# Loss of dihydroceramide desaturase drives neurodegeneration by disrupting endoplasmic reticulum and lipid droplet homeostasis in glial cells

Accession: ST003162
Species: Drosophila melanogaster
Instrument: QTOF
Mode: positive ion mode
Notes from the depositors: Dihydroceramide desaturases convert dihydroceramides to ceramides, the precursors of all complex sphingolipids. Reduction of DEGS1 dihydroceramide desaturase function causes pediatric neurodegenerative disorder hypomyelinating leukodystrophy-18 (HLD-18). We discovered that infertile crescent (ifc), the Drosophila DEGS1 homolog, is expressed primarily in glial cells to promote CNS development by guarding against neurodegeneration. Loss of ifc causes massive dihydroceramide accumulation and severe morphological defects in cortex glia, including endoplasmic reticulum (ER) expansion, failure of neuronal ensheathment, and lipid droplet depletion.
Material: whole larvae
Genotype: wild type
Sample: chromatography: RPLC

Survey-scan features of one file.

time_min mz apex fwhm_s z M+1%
8.59 690.531 6.7e3 5 - -
8.59 369.242 5.1e3 8 - -
8.59 403.233 4.8e3 8 - -
8.59 689.493 3.9e3 7 2 73
8.59 756.653 2.3e3 5 1 46
8.59 415.236 2.1e3 7 1 33
8.60 683.542 5.5e3 8 1 38
8.60 727.601 3.4e3 6 1 56
8.60 320.256 2.3e3 8 1 28
8.60 483.224 1.5e3 7 - -
8.61 452.395 2.6e3 7 1 29
8.62 545.195 1.8e3 7 - -
8.62 370.246 1.7e3 7 - -
8.68 667.479 5.0e3 6 2 67
8.74 266.244 2.3e3 20 - -
8.77 645.467 5.0e3 6 2 75
8.79 408.368 2.5e3 7 1 37
8.80 430.389 1.5e3 8 - -
8.84 623.454 5.8e3 7 2 77
8.86 439.213 1.7e3 20 - -
8.88 1136.608 2.2e3 7 3 181
8.91 239.225 8.8e3 104 - -
8.94 601.441 5.5e3 6 2 65
8.94 458.421 1.6e3 7 - -
8.94 364.342 1.4e3 7 - -
8.97 303.225 1.4e3 16 - -
9.00 440.860 2.8e3 286 - -
9.02 579.427 5.4e3 6 2 66
9.02 236.903 1.8e3 101 - -
9.05 156.077 1.4e3 31 - -
9.11 228.197 1.5e3 9 - -
9.12 557.414 4.6e3 7 2 78
9.13 462.844 1.7e3 126 - -
9.14 537.149 1.4e3 6 1 49
9.15 371.101 6.4e3 6 1 39
9.15 223.064 1.6e3 5 - -
9.15 581.187 1.3e3 5 - -
9.15 240.229 1.9e3 13 - -
9.17 123.091 1.9e3 121 - -
9.20 535.401 3.9e3 6 2 69
